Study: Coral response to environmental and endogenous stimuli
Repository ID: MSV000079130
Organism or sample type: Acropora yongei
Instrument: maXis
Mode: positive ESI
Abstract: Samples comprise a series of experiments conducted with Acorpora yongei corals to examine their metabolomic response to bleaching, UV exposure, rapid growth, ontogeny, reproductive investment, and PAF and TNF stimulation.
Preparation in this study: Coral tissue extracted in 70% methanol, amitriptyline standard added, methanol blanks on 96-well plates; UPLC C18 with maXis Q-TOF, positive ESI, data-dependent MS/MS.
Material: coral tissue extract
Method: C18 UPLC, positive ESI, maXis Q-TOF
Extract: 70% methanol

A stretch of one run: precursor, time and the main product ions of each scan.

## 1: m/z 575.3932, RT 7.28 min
dominant (over 50%) | 573.3359 556.2404 519.3656 440.7857 424.8175 394.8635 372.1562 349.2467 336.8803 297.2563 296.1216 249.1559 203.0413 167.1461

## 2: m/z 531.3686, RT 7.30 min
dominant (over 50%) | 529.3860 483.4044 470.5266 462.3345 451.3264 367.1890 317.2275 262.1909 260.0652 233.0752 213.0469 191.0714 177.0290 158.9620

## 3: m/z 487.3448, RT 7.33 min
dominant (over 50%) | 367.1993
intermediate (10 to 50%) | 449.2945 403.2842 369.2048 368.2036 353.2194 351.2130 345.1777 296.8952 220.9411 206.0407 193.0764 175.9923 143.0863

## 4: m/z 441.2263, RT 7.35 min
dominant (over 50%) | 439.2822 425.3010 316.1119 313.1044 308.9069 301.1664 280.1874 276.1976 238.1706 181.0848 180.9643 158.9637 152.1554 124.0785

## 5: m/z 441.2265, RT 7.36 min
dominant (over 50%) | 439.1982 406.2496 371.2152 371.1692 370.1768 359.2390 345.9361 267.9841 261.1283 181.0872 135.0074 128.9603 127.9994 121.1014

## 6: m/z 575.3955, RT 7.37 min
dominant (over 50%) | 573.3806 173.0242 163.1153 131.0890
intermediate (10 to 50%) | 520.4078 474.3239 471.2040 365.1892 353.2141 289.2130 243.0788 163.1433 147.1113 132.9870

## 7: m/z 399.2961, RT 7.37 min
dominant (over 50%) | 310.8368 283.2569 244.9752 242.9237 215.1403 192.1787 189.0245 156.0786 151.1529 140.0837 137.0966 129.9884 113.0998 107.0802

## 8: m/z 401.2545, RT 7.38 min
dominant (over 50%) | 399.3073
intermediate (10 to 50%) | 293.0802 268.8705 197.1234 172.1037 169.1040 159.1188 147.1134 129.0573 124.1202 122.1041 111.0370 105.0693 93.0706

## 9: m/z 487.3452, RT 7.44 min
dominant (over 50%) | 484.8309 458.1750 419.3006 401.3025 389.3097 387.1334 369.2198 355.2176 295.2068 294.1444 234.9928 231.2129 184.0773 73.0383

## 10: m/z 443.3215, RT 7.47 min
dominant (over 50%) | 364.2160 357.2310 278.1021 251.1265 220.9380 216.8952 202.9868 185.0724 157.0820 151.1161 136.0754 123.1158 107.0863 106.9484

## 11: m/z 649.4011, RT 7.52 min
dominant (over 50%) | 347.1987
intermediate (10 to 50%) | 646.3947 593.3160 512.1736 348.1989 345.1816 149.0050
minor (up to 10%) | 549.1882 431.3057 365.2046 231.1013 171.1160 158.9664 136.0454

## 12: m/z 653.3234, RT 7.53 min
dominant (over 50%) | 636.3280 635.3289 576.3199 575.3146
intermediate (10 to 50%) | 617.3282 610.3529 609.3421 594.3273 593.3212 561.2762 558.3046 557.3045 531.3329 513.3080

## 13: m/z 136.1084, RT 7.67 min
dominant (over 50%) | 121.0895
intermediate (10 to 50%) | 134.0951 124.0809 122.0917 120.0804 119.0758 118.0616 115.0536
minor (up to 10%) | 134.1213 132.0825 106.0655

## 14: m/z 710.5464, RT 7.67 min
dominant (over 50%) | 355.2236
intermediate (10 to 50%) | 380.2285 379.3400 379.2339 378.3347 356.2275
minor (up to 10%) | 649.3752 525.3973 462.8064 373.8861 355.1254 218.1641 158.9590 106.1169

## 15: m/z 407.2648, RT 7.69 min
dominant (over 50%) | 405.2992 405.1971 363.2462 348.8755 296.1511 295.1518 282.1706 281.1816 273.1508 267.1616 250.3159 179.1383 153.1395 138.9841

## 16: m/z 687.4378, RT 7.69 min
dominant (over 50%) | 355.2243
intermediate (10 to 50%) | 357.2388 356.2275
minor (up to 10%) | 615.1456 596.1530 578.7932 465.1732 405.1931 381.2415 353.2097 272.2405 231.0599 220.9395 184.0768

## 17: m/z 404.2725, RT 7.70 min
dominant (over 50%) | 380.0688 333.2053 295.1528 257.0739 252.9551 232.0956 183.0645 151.0312 123.1319
intermediate (10 to 50%) | 295.1059 180.9568 167.0693 149.0251 111.0440

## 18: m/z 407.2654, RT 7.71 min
dominant (over 50%) | 295.1524 281.1696
intermediate (10 to 50%) | 345.2376 296.1544 282.1792 272.1775 183.1152 169.0451 167.1084 165.0889 153.0923 129.0668 128.1100 109.1019

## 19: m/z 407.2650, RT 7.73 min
dominant (over 50%) | 295.1512 281.1738
intermediate (10 to 50%) | 405.3004 391.1981 329.1989 280.2077 266.0660 261.1441 212.9223 169.0414 143.0867 135.0100 111.1193 102.0541

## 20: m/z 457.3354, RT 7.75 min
dominant (over 50%) | 438.3030 411.3083 389.1539 313.2034 254.1620 243.2190 231.1017 179.1033 140.9640 123.0477
intermediate (10 to 50%) | 416.2552 321.2138 295.1974 261.1353

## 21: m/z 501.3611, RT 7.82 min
dominant (over 50%) | 471.3172 433.1958 417.2342 401.2917 397.2000 388.0317 361.1508 345.1636 284.2899 203.0468 161.0179 159.9741 158.9638 137.0619

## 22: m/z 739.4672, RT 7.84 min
dominant (over 50%) | 381.2429
intermediate (10 to 50%) | 409.2898 382.2383
minor (up to 10%) | 733.7146 600.7475 599.7528 542.1370 541.8080 449.3461 381.2962 376.3177 358.2371 332.9503 205.0511

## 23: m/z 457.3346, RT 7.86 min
dominant (over 50%) | 453.2362 438.2493 383.2176 367.2089 361.2270 339.8054 315.1214 313.2213 313.1967 263.0010 259.0494 199.1076 133.1022 125.0961

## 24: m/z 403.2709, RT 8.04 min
dominant (over 50%) | 385.2727 273.1447
intermediate (10 to 50%) | 387.2725 363.2923 359.1076 283.2473 275.1488 274.1619 246.1920 174.1389 157.1049 131.0892 120.0592 111.0437

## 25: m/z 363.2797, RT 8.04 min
dominant (over 50%) | 179.1441
intermediate (10 to 50%) | 180.1480 123.0814
minor (up to 10%) | 193.1606 137.0948 135.0823 124.0816 121.0973 119.0837 109.0663

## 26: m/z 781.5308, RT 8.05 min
dominant (over 50%) | 403.2837
intermediate (10 to 50%) | 404.2864 385.2760
minor (up to 10%) | 405.2945 218.9258

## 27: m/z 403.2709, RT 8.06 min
dominant (over 50%) | 385.2752
intermediate (10 to 50%) | 403.2733 387.2776 386.2752 363.2856 283.2570 273.1420 178.9778
minor (up to 10%) | 362.1229 331.2706 265.2124 215.1434 179.1402 149.1411

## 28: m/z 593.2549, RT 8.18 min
dominant (over 50%) | 590.4742 590.4162 534.2493 533.2623 445.2165 360.8592 335.2524 320.9636 320.9101 263.1294 255.9159 235.1304 226.9571 104.1068

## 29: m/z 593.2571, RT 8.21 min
dominant (over 50%) | 590.2516 559.3835 550.7983 533.2920 351.1526 345.8215 341.1667 319.1797 316.3629 292.8969 217.1124 216.9306 206.1122 135.0051

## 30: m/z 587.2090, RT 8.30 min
dominant (over 50%) | 543.2366 527.1973
intermediate (10 to 50%) | 583.1224 571.4934 544.2390 512.2144 511.2160 483.2159 473.3537 453.0654 259.9078 149.1265 128.9536 123.0408

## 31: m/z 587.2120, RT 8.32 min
dominant (over 50%) | 555.3653 544.2343 543.2332 527.2188 511.2095 483.2189
intermediate (10 to 50%) | 542.2184 541.2178 416.0344 302.2095 301.2142 265.1082 122.0272 55.9085

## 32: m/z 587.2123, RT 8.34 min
dominant (over 50%) | 543.2364 542.2199 527.2066 335.1652 226.9524
intermediate (10 to 50%) | 511.2135 510.2662 487.3198 483.2293 479.7970 455.3306 453.7692 405.2920 220.9414

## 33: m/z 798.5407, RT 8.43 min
dominant (over 50%) | 184.0755
intermediate (10 to 50%) | 780.5582 187.1444 186.0814
minor (up to 10%) | 566.8887 555.4001 455.1738 433.2759 327.2266 240.1960 239.1823 226.9424 183.1125 107.9678

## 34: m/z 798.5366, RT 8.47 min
dominant (over 50%) | 184.0744
intermediate (10 to 50%) | 781.5523 780.5591 504.7749 359.2488 351.2319 331.2316 263.1752 253.2081 185.0806 162.1413 162.1032 133.1068 105.0698

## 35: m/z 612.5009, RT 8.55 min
dominant (over 50%) | 553.9100 455.2336 437.3329 383.2446 337.2054 317.2244 297.2021 240.2363 239.2371 236.8766 200.9571 177.1642 149.1366 105.0677

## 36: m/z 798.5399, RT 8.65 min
dominant (over 50%) | 184.0752
intermediate (10 to 50%) | 636.4776 557.4855 496.2536 441.3003 437.3292 431.2575 370.8754 265.9560 200.9569 185.0786 136.0064 135.0056 123.0810

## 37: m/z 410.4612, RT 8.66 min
dominant (over 50%) | 395.2872 353.1818 345.1162 293.1295 290.1794 243.2845 230.9297 212.2059 175.1097 147.0274 145.1008 144.9330 135.0056 111.0775

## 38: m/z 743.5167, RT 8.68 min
dominant (over 50%) | 385.2363
intermediate (10 to 50%) | 518.3041 472.8996 450.2067 386.2387 384.9134 381.2948 336.9270 273.0382 226.9693 226.9469 200.9536 171.0641 158.9612

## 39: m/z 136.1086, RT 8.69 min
dominant (over 50%) | 121.0891 120.0798
intermediate (10 to 50%) | 136.1104 134.0955 133.0906 122.0944 119.0735 117.0710 106.0648 106.0471
minor (up to 10%) | 122.0563 94.0643 91.0583 50.0696

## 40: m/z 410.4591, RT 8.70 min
dominant (over 50%) | 408.2346 408.1059 407.2179 392.2183 351.1982 297.1498 263.1201 242.2823 226.8706 172.9958 171.1033 162.9379 149.0952 109.1040

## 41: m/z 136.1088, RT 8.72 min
dominant (over 50%) | 121.0878
intermediate (10 to 50%) | 136.1117 134.0965 123.0919 122.0939 120.0816 119.0627 116.0526 106.0677 103.0548 94.0663 92.0581
minor (up to 10%) | 109.0542 108.0837

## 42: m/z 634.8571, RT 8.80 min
dominant (over 50%) | 226.9524
intermediate (10 to 50%) | 598.8997 475.3349 463.3621 367.1776 362.9265 357.1377 334.9721 333.1627 310.2480 307.2652 158.9638 123.0479 121.1038

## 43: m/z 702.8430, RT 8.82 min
dominant (over 50%) | 226.9502
intermediate (10 to 50%) | 631.4952 598.4080 585.2924 526.7748 383.1312 362.9198 361.2792 333.2915 294.9415 227.9568 200.9508 198.9724 158.9662

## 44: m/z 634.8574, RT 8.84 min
dominant (over 50%) | 226.9529
intermediate (10 to 50%) | 598.9137 500.8445 430.9007 410.8556 349.2979 342.2483 325.1342 315.1535 292.9207 253.1409 181.0873 158.9650 157.0548

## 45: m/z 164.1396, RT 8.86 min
dominant (over 50%) | 148.1109 136.1074 135.1039
intermediate (10 to 50%) | 164.1371 150.1221 149.1200 147.0872 134.0968 129.0417 120.0794 107.0764 106.0673 92.0464 91.0524

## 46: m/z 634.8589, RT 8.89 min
dominant (over 50%) | 226.9532
intermediate (10 to 50%) | 598.8650 556.8587 547.8597 498.9021 430.9134 430.8346 399.1451 363.9353 362.9317 294.9383 291.9134 291.2235 237.1151

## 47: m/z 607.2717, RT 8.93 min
dominant (over 50%) | 200.9523
intermediate (10 to 50%) | 605.2916 548.3120 547.2764 447.8070 387.2555 319.2119 310.9248 264.9273 249.0823 226.9492 181.0847 173.0086 134.9982

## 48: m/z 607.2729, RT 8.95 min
dominant (over 50%) | 200.9531
intermediate (10 to 50%) | 548.2653 547.3481 547.2726 470.3626 341.2443 333.2424 332.3004 329.2224 226.9532 203.1432 158.9651 129.0532 93.0651

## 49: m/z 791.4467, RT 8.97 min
dominant (over 50%) | 731.4886 624.8058 226.9527 184.0742
intermediate (10 to 50%) | 641.4002 517.2695 515.2707 380.9045 318.8669 297.1355 270.9865 259.2056 227.9505 159.9738

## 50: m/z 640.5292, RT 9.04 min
dominant (over 50%) | 297.2093 285.2795 243.9470
intermediate (10 to 50%) | 638.5535 638.5148 500.4726 357.3029 301.2146 267.2721 196.1777 190.1372 177.1666 175.0775 144.1030

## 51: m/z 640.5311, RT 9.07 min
dominant (over 50%) | 297.2091
intermediate (10 to 50%) | 637.3649 518.4926 500.4850 368.8765 356.2897 355.2580 301.2147 289.1524 286.2864 282.9759 216.9220 195.1754 135.0052

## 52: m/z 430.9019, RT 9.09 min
dominant (over 50%) | 226.9517 158.9638
intermediate (10 to 50%) | 429.3233 429.2301 429.1600 428.2518 385.1403 312.0774 295.1189 294.9480 263.1363 167.0612 107.9699 90.9747

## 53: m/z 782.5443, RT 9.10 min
dominant (over 50%) | 184.0733
intermediate (10 to 50%) | 765.7103 765.5626 764.5582 647.5551 644.2675 483.8471 447.9046 416.2106 378.8934 265.1092 226.9539 158.9656 125.0070

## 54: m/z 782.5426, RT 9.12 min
dominant (over 50%) | 184.0745
intermediate (10 to 50%) | 766.5615 765.5582 764.5582 514.7666 446.8429 369.9166 306.9057 228.9582 226.9559 186.0865 185.0723 181.0900 158.9635

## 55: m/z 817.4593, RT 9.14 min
dominant (over 50%) | 757.4918 543.2969 515.2543 436.3166 294.9403
intermediate (10 to 50%) | 558.3856 478.8463 437.1816 416.2743 379.1790 362.9144 297.1866 242.9328 200.9532

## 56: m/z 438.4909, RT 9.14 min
dominant (over 50%) | 436.1544 405.2231 379.1751 378.3075 371.1574 337.1970 269.3049 244.8940 214.2479 209.1143 187.2283
intermediate (10 to 50%) | 389.1724 270.3183 183.9937

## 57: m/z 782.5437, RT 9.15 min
dominant (over 50%) | 184.0732
intermediate (10 to 50%) | 767.5705 765.5612 764.5666 226.9500
minor (up to 10%) | 779.6266 769.6506 493.2766 378.9067 378.8264 200.9504 185.0785 181.0978 158.9659

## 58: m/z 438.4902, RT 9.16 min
dominant (over 50%) | 403.3118 375.2146 372.1715 337.1653 327.2305 322.8496 315.2249 270.3029 251.0907 242.2734 214.2574 195.1092 184.0213 123.0389

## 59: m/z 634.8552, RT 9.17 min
dominant (over 50%) | 226.9517
intermediate (10 to 50%) | 632.3715 366.2901 362.9262 331.2292 227.9562 162.1108 159.9654 158.9633 155.0678 132.0915 119.0844 116.0655 77.9999

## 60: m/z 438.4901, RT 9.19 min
dominant (over 50%) | 263.8957 243.2813 214.2487 149.0346 115.9605
intermediate (10 to 50%) | 436.3432 357.1421 351.2096 351.1350 237.1096 222.9074 190.1431 186.2282 109.1000

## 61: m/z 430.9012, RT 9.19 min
dominant (over 50%) | 226.9545 158.9658
intermediate (10 to 50%) | 429.2934 428.1920 393.2980 391.2496 285.2810 228.9529 159.9748 111.1131 109.1013 91.9780 90.9729
minor (up to 10%) | 363.1775

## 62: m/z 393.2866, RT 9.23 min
dominant (over 50%) | 149.0229
intermediate (10 to 50%) | 391.3112 340.1123 337.1569 335.2667 335.1792 316.1893 240.9147 226.8700 201.1649 191.0244 158.9659 121.0293 97.1032

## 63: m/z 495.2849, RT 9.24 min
dominant (over 50%) | 460.3120 357.1484 292.1717 226.9513
intermediate (10 to 50%) | 492.3711 360.7794 357.2048 323.1776 286.0470 285.0112 239.1202 179.9614 158.9655 136.0685

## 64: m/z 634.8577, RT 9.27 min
dominant (over 50%) | 226.9518
intermediate (10 to 50%) | 633.3105 589.2003 447.3159 364.1646 294.9383 275.2401 263.1690 263.1281 245.2005 228.9591 224.1037 186.1252 158.9651

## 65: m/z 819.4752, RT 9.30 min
dominant (over 50%) | 810.7764 759.5547 758.5487 543.2959 517.3336 517.2770 488.8582 410.8589 270.9729 198.0718 189.0106 158.9683 135.0049 106.9462

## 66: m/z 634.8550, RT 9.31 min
dominant (over 50%) | 226.9514
intermediate (10 to 50%) | 471.3243 359.2573 341.2433 307.1143 294.9393 285.2192 271.2023 265.1017 243.1746 229.1958 143.0862 121.0991 90.9763

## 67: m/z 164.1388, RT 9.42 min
dominant (over 50%) | 149.1201 148.1107 135.1040 134.0979
intermediate (10 to 50%) | 146.1068 135.9668 132.0824 121.0813 120.0811 119.0626 118.0788 117.0663 108.0775 91.0545

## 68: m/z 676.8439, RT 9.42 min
dominant (over 50%) | 404.9173 336.9274
intermediate (10 to 50%) | 617.4749 521.2357 472.9003 406.9408 378.9244 337.9257 244.9602 242.9243 226.9518 200.9511 151.0799 150.1298

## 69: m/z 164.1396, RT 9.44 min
dominant (over 50%) | 135.1053 134.0983
intermediate (10 to 50%) | 164.1433 150.1252 149.1202 148.1105 146.1005 121.0876 120.0824
minor (up to 10%) | 147.0853 135.1375 119.0650 118.0705 107.0715

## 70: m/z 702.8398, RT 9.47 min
dominant (over 50%) | 226.9521
intermediate (10 to 50%) | 672.9384 643.4950 435.0385 431.9245 430.9092 362.9281 294.9409 277.0983 237.0757 227.9541 225.9782 200.9510 158.9638

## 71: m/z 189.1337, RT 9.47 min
dominant (over 50%) | 134.0985
intermediate (10 to 50%) | 189.1345 172.1044 160.1113 158.0719 150.1444 149.1201 148.1113 147.9819 135.1026 107.0867

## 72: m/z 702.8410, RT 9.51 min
dominant (over 50%) | 226.9525
intermediate (10 to 50%) | 668.4144 650.8016 634.7469 430.9145 430.8393 429.3010 362.9245 309.2052 302.2285 296.1597 294.9351 279.1831
minor (up to 10%) | 227.9574

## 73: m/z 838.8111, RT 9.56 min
dominant (over 50%) | 430.9164 362.9288
intermediate (10 to 50%) | 528.8416 498.8966 431.9273 431.3559 425.2931 420.8967 381.2997 294.9433 231.0290 226.9537 204.1515 158.9612

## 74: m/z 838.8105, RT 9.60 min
dominant (over 50%) | 430.9204 362.9293 226.9546
intermediate (10 to 50%) | 634.8792 566.8977 498.9207 432.9272 431.9163 430.0475 296.8621 294.9399 287.1465 270.9877 158.9683

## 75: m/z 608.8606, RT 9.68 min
dominant (over 50%) | 200.9535
intermediate (10 to 50%) | 514.7964 336.9316 158.9658 140.9645
minor (up to 10%) | 606.2987 563.8528 540.9023 446.4079 338.8640 284.3044 256.9083 250.1651 173.0828

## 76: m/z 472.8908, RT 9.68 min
dominant (over 50%) | 200.9541
intermediate (10 to 50%) | 471.2801 433.0331 362.3331 343.1380 337.1772 280.9087 268.9638 267.1392 266.9668 245.0794 202.9568 184.8868 158.9687

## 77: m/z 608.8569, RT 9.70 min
dominant (over 50%) | 336.9289 200.9524
intermediate (10 to 50%) | 606.4443 578.3800 576.4146 432.3774 404.9156 339.0422 336.9677 275.2064 270.9660 268.9661 226.9548 150.1297

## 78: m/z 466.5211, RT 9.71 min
dominant (over 50%) | 464.5295 464.3036 419.8317 389.2990 385.1768 356.0068 306.1849 294.3159 270.3125 262.8747 219.0406 129.9910 128.9470 125.9410

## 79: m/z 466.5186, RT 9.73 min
dominant (over 50%) | 464.3141 433.6987 397.1723 328.1490 321.2387 271.3180 262.8716 251.0906 242.2901 217.1274 216.9281 179.0713 158.9638 107.9699

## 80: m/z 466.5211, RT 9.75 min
dominant (over 50%) | 464.3227 400.8269 380.2245 329.2433 329.0700 312.8664 263.1565 242.2834 226.9583 182.0859 179.1012 175.9564 163.0756 129.9899

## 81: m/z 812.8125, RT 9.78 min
dominant (over 50%) | 336.9303 226.9549
intermediate (10 to 50%) | 809.5221 635.8745 472.9094 432.9283 430.9037 406.9592 404.9089 279.1627 232.8963 200.9551 184.0770 158.9613

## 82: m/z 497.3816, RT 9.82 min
dominant (over 50%) | 226.9515 158.9668
intermediate (10 to 50%) | 494.5563 455.3657 455.3154 427.8011 370.7068 303.2915 245.8553
minor (up to 10%) | 495.3363 371.2511 294.9411 247.1582 124.0433

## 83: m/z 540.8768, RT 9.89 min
dominant (over 50%) | 200.9533
intermediate (10 to 50%) | 538.5895 361.8666 311.1784 282.0734 265.9625 243.9474 226.9519 206.2072 202.9565 174.9502 163.0727 135.0027 129.9916

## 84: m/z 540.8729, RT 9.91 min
dominant (over 50%) | 200.9554
intermediate (10 to 50%) | 539.2974 473.3085 391.2978 337.8536 326.8967 226.9509 197.9812 192.1136 191.0778 160.9654 160.8316 158.9626 134.9999

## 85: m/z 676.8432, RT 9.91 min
dominant (over 50%) | 404.9142 336.9294
intermediate (10 to 50%) | 645.1287 583.8705 540.8992 494.9785 472.9073 431.3906 373.1485 336.8703 276.9369 270.9762 226.9530 200.9534

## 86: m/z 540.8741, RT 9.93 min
dominant (over 50%) | 200.9525
intermediate (10 to 50%) | 539.2858 395.1992 336.9930 336.9347 329.2491 310.9320 269.0410 268.9529 263.1198 252.8816 243.9455 200.9846 135.0037

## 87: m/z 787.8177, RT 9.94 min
dominant (over 50%) | 226.9519
intermediate (10 to 50%) | 603.4880 581.5524 573.8370 505.1676 446.9006 404.9096 379.9222 378.9197 376.8272 362.9174 242.9240 198.9724 163.0723

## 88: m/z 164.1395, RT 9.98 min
dominant (over 50%) | 135.1052 134.0977
intermediate (10 to 50%) | 149.1227 148.1124 147.0995 136.1066 133.9805 121.0865 120.0796 119.0727 117.0688
minor (up to 10%) | 150.1254 108.0815 107.0721

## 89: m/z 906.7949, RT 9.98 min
dominant (over 50%) | 430.9118 362.9263
intermediate (10 to 50%) | 897.7394 566.8885 498.9047 461.0604 441.1990 432.8492 395.8920 363.9309 294.9400 275.0842 226.9510 203.1007

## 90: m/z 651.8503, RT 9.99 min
dominant (over 50%) | 226.9526
intermediate (10 to 50%) | 598.5347 561.3346 450.8616 378.8234 336.9328 311.9436 244.9756 243.9437 216.9221 175.9595 158.9631 129.9841 97.1014

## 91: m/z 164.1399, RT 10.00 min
dominant (over 50%) | 135.1049 134.0971
intermediate (10 to 50%) | 164.1436 149.1197 148.1131 146.0997 136.1062 121.0903 120.0819 118.0681 118.0530 104.0523 91.0508
minor (up to 10%) | 123.0942
